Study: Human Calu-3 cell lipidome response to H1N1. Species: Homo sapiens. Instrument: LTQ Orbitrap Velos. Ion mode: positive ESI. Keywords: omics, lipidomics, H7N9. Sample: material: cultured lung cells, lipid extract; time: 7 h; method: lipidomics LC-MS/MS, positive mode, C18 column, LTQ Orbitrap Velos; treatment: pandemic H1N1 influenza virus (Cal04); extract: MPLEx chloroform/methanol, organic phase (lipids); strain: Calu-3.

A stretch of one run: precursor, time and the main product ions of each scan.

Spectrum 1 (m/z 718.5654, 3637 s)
{"peaks": {"184.0676": 0.86,"282.3464": 0.45,"475.5019": 1.00,"545.4371": 0.21,"573.1815": 0.36,"634.4138": 0.25,"701.4216": 0.26}}

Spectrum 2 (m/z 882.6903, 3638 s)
{"peaks": {"305.9834": 0.32,"464.3375": 0.41,"478.5022": 0.90,"492.5322": 0.30,"504.3456": 0.55,"577.6111": 1.00,"822.7275": 0.92,"823.8339": 0.63,"864.6837": 0.56,"874.3354": 0.18}}

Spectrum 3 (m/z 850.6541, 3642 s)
{"peaks": {"184.0094": 1.00,"185.1702": 0.08,"495.3340": 0.05,"508.3576": 0.04,"555.5895": 0.04,"667.5514": 0.17,"791.5769": 0.10}}

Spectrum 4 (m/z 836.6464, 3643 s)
{"peaks": {"184.0428": 0.28,"653.6326": 0.19,"777.6852": 1.00}}

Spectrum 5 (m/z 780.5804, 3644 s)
{"peaks": {"93.0686": 0.05,"95.0843": 0.06,"107.0843": 0.03,"119.0837": 0.03,"121.0993": 0.05,"135.1148": 0.03,"294.3109": 0.17,"389.2995": 1.00,"392.2869": 0.18}}

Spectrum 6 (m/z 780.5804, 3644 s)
{"peaks": {"389.3025": 0.36,"392.2759": 1.00,"762.6809": 0.20}}

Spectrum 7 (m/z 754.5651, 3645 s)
{"peaks": {"93.0687": 0.13,"95.0843": 0.15,"121.0995": 0.15,"135.1149": 0.12,"205.1919": 0.13,"271.2383": 0.17,"294.3114": 0.20,"363.2843": 1.00,"391.3151": 0.14,"392.2870": 0.34}}

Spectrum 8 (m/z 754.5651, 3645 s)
{"peaks": {"363.3327": 0.08,"386.2618": 0.11,"387.3233": 0.08,"392.3244": 0.11,"695.5057": 0.21,"709.5845": 0.09,"710.5785": 1.00,"711.5570": 0.17,"735.8093": 0.08,"736.6781": 0.07}}

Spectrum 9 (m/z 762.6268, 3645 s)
{"peaks": {"184.0707": 1.00,"185.0742": 0.17,"186.0749": 0.07,"294.3115": 0.10}}

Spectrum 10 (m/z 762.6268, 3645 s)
{"peaks": {"184.0314": 1.00,"185.0246": 0.24,"186.1022": 0.07,"294.3155": 0.55,"295.2534": 0.13,"495.2074": 0.04,"616.8254": 0.11,"621.6909": 0.04,"638.6511": 0.29,"639.6511": 0.04}}

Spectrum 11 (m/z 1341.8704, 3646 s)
{"peaks": {"517.5228": 0.25,"749.7767": 0.27,"975.9298": 0.37,"1026.1823": 0.46,"1113.6715": 0.32,"1135.5573": 0.26,"1154.0951": 0.22,"1213.9287": 0.40,"1323.7462": 1.00,"1324.4187": 0.34}}

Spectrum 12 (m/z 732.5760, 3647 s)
{"peaks": {"184.0705": 1.00,"339.2845": 0.06,"340.2878": 0.09,"341.2910": 0.05,"367.3156": 0.08,"368.3187": 0.15,"369.3219": 0.10}}

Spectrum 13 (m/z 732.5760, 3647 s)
{"peaks": {"184.1795": 1.00,"309.3182": 0.13,"340.2864": 0.14,"368.4406": 0.15,"561.7767": 0.12,"608.7775": 0.16,"634.6958": 0.16,"672.3635": 0.14,"688.0493": 0.16,"713.7418": 0.16}}

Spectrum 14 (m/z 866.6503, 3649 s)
{"peaks": {"184.0345": 1.00,"604.5929": 0.06,"659.5691": 0.11,"743.5520": 0.07,"768.5743": 0.06,"779.7476": 0.10,"807.6417": 0.10,"847.8040": 0.21,"848.7311": 0.11,"852.5439": 0.25}}

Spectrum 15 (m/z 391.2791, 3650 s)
{"peaks": {"96.1354": 0.04,"109.0897": 0.07,"144.1233": 0.05,"233.1747": 0.06,"292.3575": 0.08,"293.3329": 0.38,"294.3413": 1.00,"303.1704": 0.06,"317.2295": 0.14,"373.3802": 0.08}}

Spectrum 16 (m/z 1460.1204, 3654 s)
{"peaks": {"339.4136": 0.10,"364.2611": 0.12,"392.2709": 0.30,"589.6070": 0.16,"712.7224": 0.06,"730.5891": 1.00,"952.8461": 0.13,"980.9432": 0.15}}

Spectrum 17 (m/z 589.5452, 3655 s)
{"peaks": {"93.0687": 0.37,"95.0843": 1.00,"97.0999": 0.50,"107.0841": 0.30,"109.0998": 0.59,"121.0995": 0.70,"135.1149": 0.58,"149.1303": 0.27,"279.2642": 0.30,"307.2952": 0.56}}

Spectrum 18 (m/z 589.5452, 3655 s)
{"peaks": {"233.2677": 0.44,"251.2945": 0.37,"259.1931": 0.66,"277.3067": 0.42,"281.1965": 0.58,"307.3025": 1.00,"408.1128": 0.53,"516.1249": 0.35,"571.5973": 0.96,"572.7222": 0.79}}

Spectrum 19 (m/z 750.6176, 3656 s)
{"peaks": {"184.0649": 1.00,"185.0059": 0.28,"186.0873": 0.04,"626.6841": 0.12,"627.7351": 0.06}}

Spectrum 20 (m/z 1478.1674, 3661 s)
{"peaks": {"184.0703": 1.00,"225.8001": 0.07,"388.2917": 0.07,"480.6587": 0.07,"633.8235": 0.07,"679.4233": 0.07,"873.7787": 0.08,"945.0679": 0.07,"1269.1710": 0.12,"1297.8269": 0.13}}

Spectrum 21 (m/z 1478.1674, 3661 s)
{"peaks": {"605.5952": 0.25,"606.6549": 0.24,"706.6074": 0.11,"730.6771": 0.09,"746.6719": 0.38,"747.6306": 0.27,"748.6427": 1.00,"760.6160": 0.18,"772.7804": 0.14,"774.7803": 0.13}}

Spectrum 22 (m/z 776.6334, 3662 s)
{"peaks": {"184.0706": 1.00,"185.0742": 0.22,"186.0749": 0.10}}

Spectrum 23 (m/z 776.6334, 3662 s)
{"peaks": {"184.0134": 1.00,"184.9969": 0.33,"186.0818": 0.15,"652.6899": 0.07,"733.6711": 0.07}}

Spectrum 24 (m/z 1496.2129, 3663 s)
{"peaks": {"746.6802": 0.13,"747.7480": 0.18,"748.6801": 1.00,"749.6284": 0.23,"750.6729": 0.04,"761.6837": 0.04,"762.6660": 0.15,"931.7792": 0.08,"1437.2980": 0.04}}

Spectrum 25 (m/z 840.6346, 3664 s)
{"peaks": {"183.9897": 1.00,"518.2704": 0.18,"556.4237": 0.21,"615.3484": 0.07,"657.4669": 0.07,"693.3680": 0.09,"716.7477": 0.16,"781.3092": 0.37,"782.2043": 0.17,"822.6216": 0.18}}

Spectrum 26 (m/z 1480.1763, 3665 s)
{"peaks": {"706.7347": 0.13,"720.5438": 0.69,"732.6564": 0.61,"734.6167": 0.55,"746.7346": 0.61,"748.7618": 1.00,"760.6523": 0.77,"762.7935": 0.14,"774.7373": 0.29,"943.7860": 0.12}}

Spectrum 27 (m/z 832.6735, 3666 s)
{"peaks": {"184.0509": 0.31,"418.3530": 0.07,"443.5170": 0.07,"446.4016": 0.10,"447.3479": 0.18,"448.3846": 0.11,"647.5544": 0.15,"691.7084": 0.15,"773.5498": 1.00,"814.6982": 0.17}}

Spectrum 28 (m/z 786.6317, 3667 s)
{"peaks": {"184.0536": 1.00,"322.2872": 0.06,"324.3957": 0.09,"451.3072": 0.07,"522.1365": 0.18,"640.9253": 0.19,"645.7325": 0.06,"662.6366": 0.11,"727.6312": 0.47,"772.0690": 0.13}}

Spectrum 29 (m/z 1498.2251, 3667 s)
{"peaks": {"748.6655": 0.88,"749.6757": 1.00,"750.6664": 0.22,"762.6756": 0.14,"763.6907": 0.16,"931.6926": 0.07,"932.7164": 0.11,"1438.2817": 0.05}}

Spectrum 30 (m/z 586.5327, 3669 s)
{"peaks": {"264.1661": 1.00,"292.0118": 0.10,"527.6005": 0.72,"542.9036": 0.77,"577.0820": 0.25}}

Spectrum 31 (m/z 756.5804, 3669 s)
{"peaks": {"95.0844": 0.05,"109.0998": 0.04,"184.0707": 0.04,"292.2958": 0.06,"293.2797": 0.04,"339.2848": 0.32,"367.3158": 1.00,"390.2719": 0.16,"393.3312": 0.10,"418.3020": 0.05}}

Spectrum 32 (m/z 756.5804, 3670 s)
{"peaks": {"339.2379": 0.06,"364.3131": 0.11,"367.3949": 0.27,"390.3080": 1.00,"418.4068": 0.27,"615.6743": 0.05,"696.9918": 0.05,"697.6904": 0.22,"712.6584": 0.05,"738.7509": 0.23}}

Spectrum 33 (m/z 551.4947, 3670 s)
{"peaks": {"95.0843": 0.44,"97.1000": 0.13,"109.0998": 0.30,"111.1153": 0.05,"123.1152": 0.19,"137.1305": 0.09,"151.1461": 0.04,"221.2231": 0.05,"239.2334": 0.26,"551.4949": 1.00}}

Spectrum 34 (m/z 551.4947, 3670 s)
{"peaks": {"137.1150": 0.06,"151.1426": 0.05,"221.2457": 0.03,"239.2433": 0.36,"240.1851": 0.04,"495.2938": 1.00,"496.3124": 0.04}}

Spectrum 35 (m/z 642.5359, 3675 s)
{"peaks": {"215.2480": 0.64,"254.3176": 0.58,"297.1927": 0.28,"371.4576": 1.00,"372.3641": 0.36,"374.3288": 0.56,"400.3585": 0.52,"459.5281": 0.27,"624.6559": 0.83,"629.2173": 0.34}}

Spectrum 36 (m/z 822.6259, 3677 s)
{"peaks": {"184.0351": 0.85,"528.3086": 0.03,"554.5005": 0.07,"639.5540": 0.11,"642.7458": 0.09,"763.6431": 1.00,"804.6620": 0.05}}

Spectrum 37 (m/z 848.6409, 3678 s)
{"peaks": {"184.0756": 1.00,"641.9139": 0.06,"788.7222": 0.12,"789.7380": 0.65,"792.3804": 0.08}}

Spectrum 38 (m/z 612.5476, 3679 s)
{"peaks": {"95.0841": 0.13,"96.0873": 0.04,"97.0999": 0.06,"109.0998": 0.08,"123.1146": 0.04,"131.0679": 0.04,"264.2646": 1.00,"355.0681": 0.03,"356.0638": 0.04,"357.0591": 0.06}}

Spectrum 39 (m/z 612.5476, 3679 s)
{"peaks": {"264.2282": 1.00,"313.2911": 0.09,"339.4179": 0.09,"356.4277": 0.05,"366.4415": 0.07,"387.2817": 0.45,"388.3520": 0.59,"390.1954": 0.05,"594.7491": 0.10,"595.6096": 0.15}}

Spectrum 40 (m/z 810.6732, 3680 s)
{"peaks": {"184.1242": 0.11,"627.6136": 0.17,"628.6854": 0.19,"629.7010": 0.42,"630.6697": 1.00,"632.7489": 0.12,"647.6266": 0.12,"648.6676": 0.36,"750.7448": 0.12,"751.6473": 0.52}}

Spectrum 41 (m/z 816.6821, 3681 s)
{"peaks": {"124.9981": 0.06,"184.0708": 1.00,"185.0742": 0.24,"186.0751": 0.11}}

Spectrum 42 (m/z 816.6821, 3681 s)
{"peaks": {"184.0096": 1.00,"185.0447": 0.30,"186.0148": 0.17,"757.5879": 0.26,"773.5977": 0.06,"798.7990": 0.28}}

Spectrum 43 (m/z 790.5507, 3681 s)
{"peaks": {"184.0690": 1.00,"185.0485": 0.38,"186.0336": 0.14,"524.3428": 0.08,"605.5737": 0.79,"650.6454": 0.06,"663.6121": 0.09,"731.5079": 0.25,"747.5813": 0.49,"772.9153": 0.09}}

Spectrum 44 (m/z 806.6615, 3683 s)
{"peaks": {"95.0844": 0.19,"105.0686": 0.19,"119.0839": 0.23,"121.0996": 0.17,"184.0706": 0.88,"203.1770": 0.22,"348.3568": 0.31,"361.2688": 1.00,"415.3141": 0.40,"446.3327": 0.41}}

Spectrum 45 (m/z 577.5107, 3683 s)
{"peaks": {"95.0844": 0.74,"97.1001": 0.35,"109.0999": 0.50,"111.1155": 0.15,"121.0996": 0.23,"123.1153": 0.27,"135.1151": 0.21,"239.2334": 0.15,"265.2491": 0.25,"577.5111": 1.00}}

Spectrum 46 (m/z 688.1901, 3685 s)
{"peaks": {"149.0426": 0.45,"221.0808": 0.37,"225.0395": 0.34,"343.0104": 0.64,"357.0631": 0.64,"359.0270": 0.34,"360.0236": 0.34,"361.0213": 1.00,"362.0211": 0.45,"363.0195": 0.45}}

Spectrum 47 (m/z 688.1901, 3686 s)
{"peaks": {"342.9904": 0.17,"343.9922": 0.06,"357.1288": 0.21,"358.1340": 0.09,"359.1633": 0.11,"429.1384": 0.17,"430.1517": 0.23,"431.1047": 1.00,"432.0998": 0.60,"433.0979": 0.89}}

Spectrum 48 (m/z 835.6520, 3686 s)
{"peaks": {"146.9797": 0.14,"184.0706": 0.03,"612.5987": 0.03,"652.5914": 1.00,"776.5815": 0.31,"835.6555": 0.03}}

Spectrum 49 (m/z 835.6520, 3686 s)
{"peaks": {"652.7946": 0.05,"776.6367": 1.00,"777.5438": 0.03}}

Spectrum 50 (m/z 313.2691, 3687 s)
{"peaks": {"95.0844": 0.34,"97.1000": 0.11,"103.0740": 0.06,"109.0998": 0.21,"117.0893": 0.02,"123.1152": 0.10,"137.1306": 0.05,"239.2339": 0.05,"257.2438": 0.19,"313.2694": 1.00}}

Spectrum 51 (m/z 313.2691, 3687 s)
{"peaks": {"81.0576": 0.08,"83.0840": 0.20,"95.1290": 0.18,"109.1382": 0.18,"123.1524": 0.11,"125.1186": 0.14,"137.1747": 0.13,"151.1158": 0.15,"239.2071": 1.00,"257.2987": 0.99}}

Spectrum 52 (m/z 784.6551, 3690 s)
{"peaks": {"419.6563": 0.25,"463.3455": 0.74,"639.6564": 0.88,"658.5938": 0.39,"725.7837": 0.77,"741.8591": 0.46,"766.8422": 1.00,"767.4757": 0.24}}

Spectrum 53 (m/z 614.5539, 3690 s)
{"peaks": {"133.0841": 0.28,"230.0481": 0.11,"250.2498": 0.22,"262.2491": 0.22,"262.8238": 0.10,"264.2646": 1.00,"265.2682": 0.45,"266.2834": 0.15,"359.0600": 0.11,"493.6886": 0.10}}

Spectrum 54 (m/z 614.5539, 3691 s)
{"peaks": {"264.3018": 1.00,"265.3166": 0.32,"266.2788": 0.46,"283.2765": 0.08,"308.1552": 0.08,"357.1166": 0.12,"366.3721": 0.09,"368.3126": 0.09,"596.5966": 0.71,"597.5865": 0.46}}

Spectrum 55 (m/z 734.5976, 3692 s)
{"peaks": {"184.0597": 1.00,"294.3148": 0.45,"471.4417": 0.11,"495.1850": 0.38,"537.4807": 0.14,"589.2871": 0.25,"593.7195": 0.21,"610.6564": 0.25,"611.6425": 0.69,"637.6897": 0.50}}

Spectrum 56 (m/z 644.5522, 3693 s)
{"peaks": {"293.2046": 0.11,"311.2346": 0.28,"385.3638": 0.08,"459.3965": 0.04,"609.5806": 0.25,"626.8137": 0.16,"627.5873": 1.00,"628.2103": 0.05}}

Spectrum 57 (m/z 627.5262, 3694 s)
{"peaks": {"121.0996": 0.07,"199.1452": 0.07,"201.1608": 0.07,"213.1604": 0.11,"227.1761": 0.14,"269.2227": 0.22,"283.2381": 0.14,"293.2226": 0.42,"311.2326": 1.00,"627.5248": 0.88}}

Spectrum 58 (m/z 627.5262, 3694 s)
{"peaks": {"174.9100": 0.10,"179.1204": 0.19,"265.0796": 0.12,"341.4039": 1.00,"493.6570": 0.15,"517.3007": 0.15,"535.5610": 0.10,"571.5189": 0.24,"597.8426": 0.13,"609.6780": 0.34}}

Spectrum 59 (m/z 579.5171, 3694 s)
{"peaks": {"95.0845": 1.00,"96.0878": 0.28,"97.1001": 0.45,"109.0999": 0.67,"110.1033": 0.23,"121.0997": 0.31,"123.1154": 0.30,"135.1151": 0.29,"266.2528": 0.24,"579.5181": 0.96}}

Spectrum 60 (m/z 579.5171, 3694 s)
{"peaks": {"164.1439": 0.17,"188.2025": 0.12,"223.2035": 0.13,"239.1931": 0.50,"247.2771": 0.31,"266.2631": 1.00,"322.1794": 0.11,"339.3108": 0.16,"439.3717": 0.11,"467.4877": 0.13}}

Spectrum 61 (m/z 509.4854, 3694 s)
{"peaks": {"95.0843": 1.00,"97.0999": 0.34,"99.1156": 0.12,"109.0998": 0.63,"111.1154": 0.24,"123.1152": 0.36,"137.1306": 0.13,"211.2026": 0.31,"229.2119": 0.16,"269.2433": 0.25}}

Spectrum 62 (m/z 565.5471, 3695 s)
{"peaks": {"95.0843": 0.38,"109.0997": 0.34,"239.2332": 0.30,"281.2914": 0.30,"282.2749": 1.00,"297.2746": 0.24,"299.3011": 0.45,"310.3058": 0.92,"327.3322": 0.41,"565.5496": 0.87}}

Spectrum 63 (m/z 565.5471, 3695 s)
{"peaks": {"141.1605": 0.21,"155.1415": 0.26,"169.1779": 0.37,"183.2072": 0.24,"197.1724": 0.32,"239.2452": 0.29,"253.3176": 0.42,"291.3417": 0.59,"297.3545": 0.51,"309.3119": 1.00}}

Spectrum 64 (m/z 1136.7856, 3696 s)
{"peaks": {"265.2518": 0.11,"498.4961": 0.12,"632.7258": 0.10,"650.7215": 0.08,"770.6160": 0.09,"857.1449": 0.09,"876.4854": 0.08,"1090.9980": 0.08,"1095.5116": 0.09,"1118.9580": 1.00}}

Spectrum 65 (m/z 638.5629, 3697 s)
{"peaks": {"283.2591": 1.00,"310.3058": 0.33,"311.2888": 0.96,"339.2856": 0.03,"353.3476": 0.10,"354.3540": 0.14,"355.3348": 0.04,"371.3577": 0.16,"372.3618": 0.22,"620.6070": 0.12}}

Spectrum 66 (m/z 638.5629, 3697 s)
{"peaks": {"283.2911": 0.92,"311.2652": 1.00,"339.3132": 0.06,"353.3643": 0.13,"354.4183": 0.13,"387.3316": 0.06,"388.3835": 0.10,"414.4731": 0.07,"620.7093": 0.97,"621.7498": 0.07}}

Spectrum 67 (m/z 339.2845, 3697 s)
{"peaks": {"95.0844": 0.15,"97.1000": 0.11,"109.0998": 0.09,"111.1155": 0.05,"121.0996": 0.11,"135.1151": 0.10,"149.1304": 0.06,"247.2388": 0.05,"265.2493": 0.07,"339.2849": 1.00}}

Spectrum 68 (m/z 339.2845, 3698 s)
{"peaks": {"93.1285": 0.07,"97.1073": 0.05,"123.1042": 0.05,"135.1222": 0.19,"149.1596": 0.05,"153.0620": 0.09,"163.1356": 0.10,"247.2216": 0.43,"265.1872": 1.00,"285.2794": 0.07}}

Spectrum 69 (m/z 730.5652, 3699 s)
{"peaks": {"95.0843": 0.03,"121.0995": 0.04,"135.1149": 0.03,"184.0706": 0.03,"265.2489": 0.04,"294.3115": 0.07,"339.2845": 1.00,"364.2563": 0.04,"367.3155": 0.23,"392.2870": 0.16}}

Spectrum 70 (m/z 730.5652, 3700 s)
{"peaks": {"184.0884": 0.40,"311.2628": 0.41,"338.3287": 0.20,"339.3634": 0.75,"441.2646": 0.34,"568.3583": 0.42,"589.7252": 0.63,"685.6869": 0.88,"686.5342": 0.95,"712.7520": 1.00}}

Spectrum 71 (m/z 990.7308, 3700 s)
{"peaks": {"390.1280": 0.23,"424.9904": 0.22,"426.0383": 1.00,"562.5272": 0.19,"897.3862": 0.15,"913.4600": 0.25,"931.6029": 0.47,"932.7163": 0.25,"934.7335": 0.30,"972.7506": 0.42}}

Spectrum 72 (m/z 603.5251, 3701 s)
{"peaks": {"95.0845": 0.82,"97.1001": 0.45,"109.0999": 0.56,"111.1155": 0.22,"121.0997": 0.45,"123.1153": 0.22,"135.1151": 0.47,"149.1305": 0.24,"265.2494": 0.41,"603.5262": 1.00}}

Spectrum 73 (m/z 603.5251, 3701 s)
{"peaks": {"135.1298": 0.08,"149.1366": 0.15,"265.2246": 1.00,"319.3788": 0.10,"321.3122": 0.21,"339.3793": 0.14,"511.5228": 0.07,"529.6146": 0.26,"573.6495": 0.06,"585.6135": 0.12}}

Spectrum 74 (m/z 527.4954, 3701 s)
{"peaks": {"117.0047": 0.27,"257.2677": 0.24,"502.1439": 1.00,"509.3945": 0.99,"520.3125": 0.61}}

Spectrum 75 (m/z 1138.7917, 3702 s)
{"peaks": {"329.1443": 0.42,"498.2747": 0.54,"766.3591": 0.34,"856.2828": 0.50,"857.3036": 0.37,"983.2075": 0.80,"1077.4252": 0.50,"1078.7539": 0.43,"1120.6996": 1.00,"1121.5715": 0.78}}

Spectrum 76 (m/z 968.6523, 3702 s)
{"peaks": {"626.7775": 1.00,"644.7449": 0.77,"731.6918": 0.36,"777.6213": 0.35,"839.6589": 0.38,"926.3785": 0.36,"931.9940": 0.33,"938.7764": 0.53,"950.0237": 0.63,"950.8864": 0.69}}

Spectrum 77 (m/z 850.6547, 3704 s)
{"peaks": {"184.0107": 1.00,"184.9172": 0.06,"510.1608": 0.04,"667.7163": 0.12,"709.8475": 0.03,"715.5303": 0.04,"748.8032": 0.05,"791.5378": 0.20,"811.6659": 0.05}}

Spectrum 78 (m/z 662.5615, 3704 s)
{"peaks": {"95.0841": 0.19,"109.0996": 0.11,"133.1002": 0.08,"171.1145": 0.07,"184.0699": 0.16,"203.1755": 0.15,"269.2221": 0.09,"287.2314": 0.12,"341.3005": 1.00,"361.2649": 0.09}}

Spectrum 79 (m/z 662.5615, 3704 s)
{"peaks": {"266.2357": 0.26,"287.1657": 0.22,"321.3168": 0.65,"341.3924": 0.70,"606.5798": 0.48,"637.9636": 0.24,"643.8710": 0.40,"644.7769": 1.00,"645.6843": 0.67,"653.3441": 0.20}}

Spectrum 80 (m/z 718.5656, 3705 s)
{"peaks": {"265.1697": 0.03,"419.7080": 0.07,"451.1960": 0.08,"479.3099": 0.08,"587.4677": 0.05,"659.5814": 0.08,"675.8224": 0.06,"691.2205": 0.09,"700.3984": 0.05,"718.5751": 1.00}}

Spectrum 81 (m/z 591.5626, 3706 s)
{"peaks": {"149.0388": 0.17,"183.1366": 0.23,"197.0814": 0.34,"247.2748": 0.17,"281.2157": 0.38,"309.2394": 1.00,"335.3219": 0.24,"561.5790": 0.19,"574.3598": 0.18,"576.0105": 0.38}}

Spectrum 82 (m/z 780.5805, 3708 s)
{"peaks": {"91.0531": 0.18,"119.0841": 0.23,"121.0996": 0.20,"184.0705": 0.49,"203.1766": 0.19,"322.3422": 0.32,"361.2689": 0.92,"389.2995": 1.00,"392.2865": 0.19,"420.3179": 0.37}}

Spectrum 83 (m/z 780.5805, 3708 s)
{"peaks": {"184.0355": 0.04,"361.3151": 0.24,"364.3116": 0.04,"389.3016": 0.11,"392.3644": 0.39,"420.2981": 1.00,"492.4099": 0.11,"721.5422": 0.31,"737.5530": 0.26,"762.7069": 0.35}}

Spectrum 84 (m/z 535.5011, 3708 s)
{"peaks": {"95.0844": 0.28,"97.1000": 1.00,"109.0999": 0.19,"111.1155": 0.54,"121.0997": 0.08,"123.1153": 0.11,"125.1308": 0.10,"135.1151": 0.06,"211.2023": 0.06,"535.5008": 0.23}}

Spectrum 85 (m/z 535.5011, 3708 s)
{"peaks": {"152.0688": 0.39,"155.0731": 0.25,"163.0231": 0.53,"211.2679": 0.65,"247.1997": 1.00,"269.1655": 0.51,"285.1064": 0.29,"386.9115": 0.29,"410.3790": 0.47,"518.2520": 0.73}}

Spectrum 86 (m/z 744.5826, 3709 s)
{"peaks": {"184.0688": 1.00,"209.0109": 0.05,"419.8891": 0.09,"456.6501": 0.05,"684.5994": 0.36,"685.5452": 0.17,"689.7012": 0.20,"708.6787": 0.07,"727.6744": 0.24}}

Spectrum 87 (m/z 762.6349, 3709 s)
{"peaks": {"184.0050": 0.41,"241.1076": 0.06,"266.3363": 0.07,"322.3078": 1.00,"510.1832": 0.04,"552.8247": 0.11,"616.6800": 0.12,"638.6511": 0.39,"639.7272": 0.13,"664.3761": 0.06}}

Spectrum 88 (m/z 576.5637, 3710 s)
{"peaks": {"95.0843": 0.47,"97.0999": 0.22,"109.0997": 0.34,"121.0995": 0.16,"123.1152": 0.16,"135.1149": 0.19,"239.2334": 0.18,"264.2646": 1.00,"265.2487": 0.27,"282.2750": 0.23}}

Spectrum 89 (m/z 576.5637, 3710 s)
{"peaks": {"239.2080": 0.26,"247.2036": 0.13,"264.2229": 0.80,"265.2218": 0.53,"282.3003": 0.09,"312.3380": 0.09,"321.3117": 0.07,"546.6188": 0.17,"558.5691": 1.00,"559.4188": 0.08}}

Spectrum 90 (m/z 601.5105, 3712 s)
{"peaks": {"95.0844": 0.06,"109.0999": 0.04,"123.1152": 0.03,"239.2334": 0.03,"271.2384": 0.17,"285.2177": 0.05,"289.2488": 0.07,"313.2694": 0.19,"509.4641": 0.06,"601.5106": 1.00}}

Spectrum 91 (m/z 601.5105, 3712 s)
{"peaks": {"239.2363": 0.15,"271.2398": 0.59,"285.3534": 0.13,"289.2386": 0.18,"313.3146": 1.00,"491.5318": 0.17,"509.6082": 0.68,"510.5367": 0.30,"583.5317": 0.18,"584.6285": 0.29}}

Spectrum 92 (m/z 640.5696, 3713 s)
{"peaks": {"149.0704": 0.23,"283.2877": 1.00,"284.2904": 0.29,"311.3242": 0.33,"312.3454": 0.66,"313.3532": 0.25,"357.4256": 0.35,"580.5158": 0.38,"622.6621": 0.94,"625.7178": 0.37}}

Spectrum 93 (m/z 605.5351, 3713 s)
{"peaks": {"95.0844": 0.51,"96.0877": 0.14,"97.1001": 0.29,"109.0999": 0.36,"111.1155": 0.16,"121.0997": 0.30,"135.1151": 0.29,"265.2492": 0.22,"266.2525": 0.20,"605.5352": 1.00}}

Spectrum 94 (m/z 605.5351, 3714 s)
{"peaks": {"149.0981": 0.07,"247.2338": 0.20,"248.3119": 0.10,"265.2076": 1.00,"266.2556": 0.34,"267.2139": 0.37,"321.3150": 0.19,"322.2913": 0.12,"530.7708": 0.08,"531.5487": 0.18}}

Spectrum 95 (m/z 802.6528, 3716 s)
{"peaks": {"184.0171": 1.00,"184.9840": 0.17,"186.0354": 0.08,"661.6814": 0.13,"759.6569": 0.20}}

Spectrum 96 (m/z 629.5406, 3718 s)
{"peaks": {"95.0843": 0.11,"131.0837": 0.10,"159.1145": 0.10,"201.1607": 0.24,"215.1763": 0.23,"295.2380": 0.21,"313.2483": 1.00,"331.2586": 0.10,"387.2843": 0.21,"629.5396": 0.59}}

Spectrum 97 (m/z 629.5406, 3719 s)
{"peaks": {"267.3037": 0.08,"269.2735": 0.19,"270.3319": 0.15,"341.3116": 0.53,"342.3266": 1.00,"343.3068": 0.79,"344.2295": 0.28,"359.2731": 0.09,"377.3327": 0.41,"555.5541": 0.07}}

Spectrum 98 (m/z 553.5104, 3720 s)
{"peaks": {"95.0845": 0.41,"97.1001": 0.34,"109.0994": 0.36,"121.0999": 0.55,"123.1154": 0.27,"135.1151": 0.26,"219.2076": 0.66,"237.2169": 0.45,"283.7906": 0.19,"311.2533": 1.00}}

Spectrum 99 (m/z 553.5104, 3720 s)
{"peaks": {"189.1781": 0.18,"213.2193": 0.40,"285.0908": 0.12,"287.1742": 0.32,"374.6560": 0.12,"441.5312": 0.19,"452.7508": 0.15,"496.4481": 0.53,"497.4370": 1.00,"535.5201": 0.13}}

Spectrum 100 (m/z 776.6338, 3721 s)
{"peaks": {"184.0296": 1.00,"185.0352": 0.29,"186.0368": 0.11}}
